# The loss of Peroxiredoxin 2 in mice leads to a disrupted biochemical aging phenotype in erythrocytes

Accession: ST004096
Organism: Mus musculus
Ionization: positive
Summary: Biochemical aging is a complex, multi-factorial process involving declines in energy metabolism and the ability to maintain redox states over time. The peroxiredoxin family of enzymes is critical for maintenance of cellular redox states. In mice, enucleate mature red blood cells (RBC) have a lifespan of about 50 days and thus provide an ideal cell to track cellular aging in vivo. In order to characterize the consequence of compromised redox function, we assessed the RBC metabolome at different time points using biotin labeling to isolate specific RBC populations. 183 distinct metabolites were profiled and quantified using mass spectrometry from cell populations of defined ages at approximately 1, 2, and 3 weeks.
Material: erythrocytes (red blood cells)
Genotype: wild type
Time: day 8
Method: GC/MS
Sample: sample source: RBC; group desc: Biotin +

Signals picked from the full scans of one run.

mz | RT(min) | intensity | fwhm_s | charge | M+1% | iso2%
296.6 | 11.94 | 1.5e5 | 2 | - | - | -
341.2 | 11.94 | 9.5e4 | 1 | 1 | 34 | -
225.1 | 11.94 | 9.1e4 | 1 | - | - | -
191.1 | 11.94 | 7.9e4 | 6 | - | - | -
132.2 | 11.94 | 6.6e4 | 2 | - | - | -
93.1 | 11.94 | 6.2e4 | 7 | - | - | -
133.1 | 11.94 | 8.4e4 | 5 | - | - | -
56.1 | 11.96 | 7.3e4 | 1 | - | - | -
58.1 | 11.96 | 6.9e4 | 1 | - | - | -
206.5 | 11.97 | 1.3e5 | 5 | - | - | -
281.2 | 11.98 | 1.1e5 | 8 | - | - | -
72.5 | 11.99 | 9.6e4 | 1 | - | - | -
146.4 | 12.01 | 7.5e4 | 2 | - | - | -
149.2 | 12.02 | 7.8e4 | 1 | - | - | -
299.1 | 12.02 | 2.1e5 | 1 | 1 | 20 | 14
74.1 | 12.02 | 1.3e5 | 1 | - | - | -
191.0 | 12.02 | 1.0e5 | 2 | - | - | -
227.0 | 12.02 | 9.4e4 | 1 | - | - | -
211.2 | 12.02 | 7.6e4 | 1 | - | - | -
314.9 | 12.02 | 7.4e4 | 2 | - | - | -
343.3 | 12.02 | 6.2e4 | 1 | - | - | -
191.2 | 12.02 | 9.9e4 | 2 | - | - | -
342.1 | 12.02 | 8.1e4 | 2 | - | - | -
217.1 | 12.02 | 6.4e4 | 1 | - | - | -
315.3 | 12.02 | 6.3e4 | 1 | - | - | -
74.8 | 12.04 | 1.4e5 | 2 | - | - | -
337.4 | 12.04 | 1.2e5 | 1 | - | - | -
92.9 | 12.04 | 9.2e4 | 1 | - | - | -
149.1 | 12.04 | 6.4e4 | 3 | - | - | -
81.2 | 12.05 | 1.0e5 | 1 | - | - | -
262.3 | 12.05 | 7.8e4 | 1 | - | - | -
95.2 | 12.05 | 6.9e4 | 2 | - | - | -
83.1 | 12.06 | 6.2e4 | 3 | - | - | -
148.1 | 12.06 | 7.4e4 | 4 | - | - | -
55.1 | 12.07 | 2.2e5 | 1 | - | - | -
129.1 | 12.07 | 2.0e5 | 1 | - | - | -
339.4 | 12.07 | 1.6e5 | 1 | 1 | 31 | -
117.5 | 12.07 | 1.6e5 | 1 | - | - | -
56.2 | 12.07 | 6.1e4 | 1 | - | - | -
67.1 | 12.07 | 1.6e5 | 3 | - | - | -
96.2 | 12.07 | 1.2e5 | 2 | - | - | -
72.3 | 12.07 | 1.2e5 | 2 | - | - | -
133.1 | 12.07 | 1.1e5 | 2 | - | - | -
76.1 | 12.07 | 6.9e4 | 1 | - | - | -
57.1 | 12.07 | 6.8e4 | 2 | - | - | -
98.2 | 12.07 | 6.5e4 | 2 | - | - | -
94.9 | 12.07 | 9.8e4 | 3 | - | - | -
69.0 | 12.07 | 9.4e4 | 2 | - | - | -
54.2 | 12.07 | 8.9e4 | 1 | - | - | -
145.1 | 12.07 | 8.9e4 | 2 | - | - | -
97.0 | 12.08 | 6.9e4 | 2 | - | - | -
132.8 | 12.09 | 9.2e4 | 3 | - | - | -
221.1 | 12.09 | 6.4e4 | 2 | - | - | -
299.3 | 12.11 | 7.6e4 | 1 | - | - | -
299.0 | 12.13 | 7.8e4 | 1 | - | - | -
146.6 | 12.14 | 1.3e5 | 2 | - | - | -
193.2 | 12.14 | 6.3e4 | 1 | 1 | 21 | -
206.3 | 12.15 | 1.0e5 | 1 | - | - | -
72.1 | 12.16 | 1.3e5 | 2 | - | - | -
299.2 | 12.16 | 9.1e4 | 2 | - | - | -
56.2 | 12.16 | 8.2e4 | 1 | - | - | -
146.2 | 12.16 | 7.8e4 | 1 | - | - | -
93.1 | 12.16 | 7.8e4 | 1 | - | - | -
83.2 | 12.16 | 7.7e4 | 1 | - | - | -
55.1 | 12.16 | 2.5e5 | 1 | - | - | -
132.1 | 12.16 | 2.5e5 | 1 | - | - | -
57.1 | 12.16 | 2.3e5 | 1 | - | - | -
74.1 | 12.16 | 2.0e5 | 1 | - | - | -
145.1 | 12.16 | 1.9e5 | 1 | - | - | -
116.0 | 12.16 | 1.4e5 | 1 | - | - | -
69.1 | 12.16 | 1.1e5 | 1 | - | - | -
131.2 | 12.16 | 1.1e5 | 1 | - | - | -
144.2 | 12.16 | 8.9e4 | 2 | - | - | -
128.7 | 12.16 | 8.7e4 | 2 | - | - | -
95.2 | 12.16 | 8.2e4 | 1 | - | - | -
70.2 | 12.16 | 8.0e4 | 1 | - | - | -
54.3 | 12.16 | 7.0e4 | 2 | - | - | -
81.2 | 12.16 | 6.5e4 | 2 | - | - | -
59.2 | 12.16 | 6.4e4 | 1 | - | - | -
133.1 | 12.17 | 8.5e4 | 2 | - | - | -
209.1 | 12.17 | 8.8e4 | 3 | - | - | -
68.7 | 12.18 | 6.1e4 | 2 | - | - | -
72.6 | 12.18 | 1.8e5 | 1 | - | - | -
267.2 | 12.19 | 6.1e4 | 4 | - | - | -
149.1 | 12.19 | 6.2e4 | 2 | - | - | -
205.1 | 12.20 | 6.5e4 | 2 | - | - | -
281.1 | 12.22 | 1.1e5 | 7 | - | - | -
282.1 | 12.24 | 8.0e4 | 3 | - | - | -
133.1 | 12.24 | 7.0e4 | 2 | - | - | -
190.8 | 12.26 | 9.7e4 | 2 | - | - | -
206.5 | 12.26 | 1.9e5 | 2 | - | - | -
341.2 | 12.26 | 7.7e4 | 1 | - | - | -
146.4 | 12.27 | 9.6e4 | 2 | - | - | -
72.2 | 12.27 | 1.1e5 | 2 | - | - | -
74.8 | 12.29 | 1.1e5 | 1 | - | - | -
133.2 | 12.31 | 7.5e4 | 1 | - | - | -
93.1 | 12.32 | 6.6e4 | 1 | - | - | -
74.0 | 12.33 | 7.5e4 | 2 | - | - | -
193.1 | 12.34 | 1.1e5 | 1 | - | - | -
209.2 | 12.34 | 8.6e4 | 3 | - | - | -
